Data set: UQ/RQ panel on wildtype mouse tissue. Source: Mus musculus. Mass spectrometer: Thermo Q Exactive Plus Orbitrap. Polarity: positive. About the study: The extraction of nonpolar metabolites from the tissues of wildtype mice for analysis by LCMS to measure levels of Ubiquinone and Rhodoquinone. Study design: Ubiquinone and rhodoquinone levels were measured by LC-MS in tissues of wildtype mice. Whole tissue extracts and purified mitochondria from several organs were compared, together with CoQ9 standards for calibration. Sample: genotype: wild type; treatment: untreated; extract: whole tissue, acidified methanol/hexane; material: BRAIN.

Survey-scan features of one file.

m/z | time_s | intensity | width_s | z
905.487 | 583 | 1.2e5 | 1 | -
981.371 | 583 | 9.9e4 | 1 | -
831.992 | 583 | 9.9e4 | 3 | -
863.507 | 583 | 5.1e5 | 3 | 1
759.608 | 583 | 3.4e5 | 3 | -
842.975 | 583 | 3.3e5 | 3 | -
834.462 | 583 | 2.1e5 | 2 | -
897.477 | 583 | 1.8e5 | 2 | 1
778.007 | 583 | 1.8e5 | 3 | 1
803.493 | 583 | 1.7e5 | 2 | -
804.025 | 583 | 1.6e5 | 0 | -
870.478 | 583 | 1.4e5 | 1 | -
775.483 | 583 | 1.1e5 | 1 | -
800.502 | 583 | 1.1e5 | 2 | -
839.446 | 583 | 1.1e5 | 2 | -
818.999 | 583 | 9.9e4 | 3 | -
793.489 | 583 | 5.8e5 | 1 | -
771.580 | 583 | 1.0e5 | 3 | -
813.511 | 583 | 1.0e5 | 1 | -
806.988 | 584 | 1.9e5 | 3 | -
837.963 | 584 | 1.7e5 | 3 | 1
947.568 | 584 | 2.4e5 | 3 | 1
884.993 | 584 | 9.9e4 | 3 | -
812.604 | 584 | 4.6e5 | 4 | -
816.547 | 584 | 2.9e5 | 8 | -
605.548 | 584 | 2.4e5 | 18 | -
843.462 | 584 | 2.4e5 | 2 | -
824.436 | 584 | 2.1e5 | 2 | -
789.020 | 584 | 2.0e5 | 3 | -
790.038 | 584 | 1.9e5 | 3 | -
814.522 | 584 | 1.8e5 | 3 | -
882.509 | 584 | 1.7e5 | 2 | -
835.464 | 584 | 1.5e5 | 2 | 2
937.416 | 584 | 1.5e5 | 2 | 1
720.568 | 584 | 1.4e5 | 5 | -
871.473 | 584 | 1.3e5 | 1 | 1
946.546 | 584 | 1.2e5 | 1 | -
969.370 | 584 | 1.1e5 | 2 | -
833.465 | 584 | 1.1e5 | 2 | 2
829.481 | 584 | 3.0e5 | 2 | 1
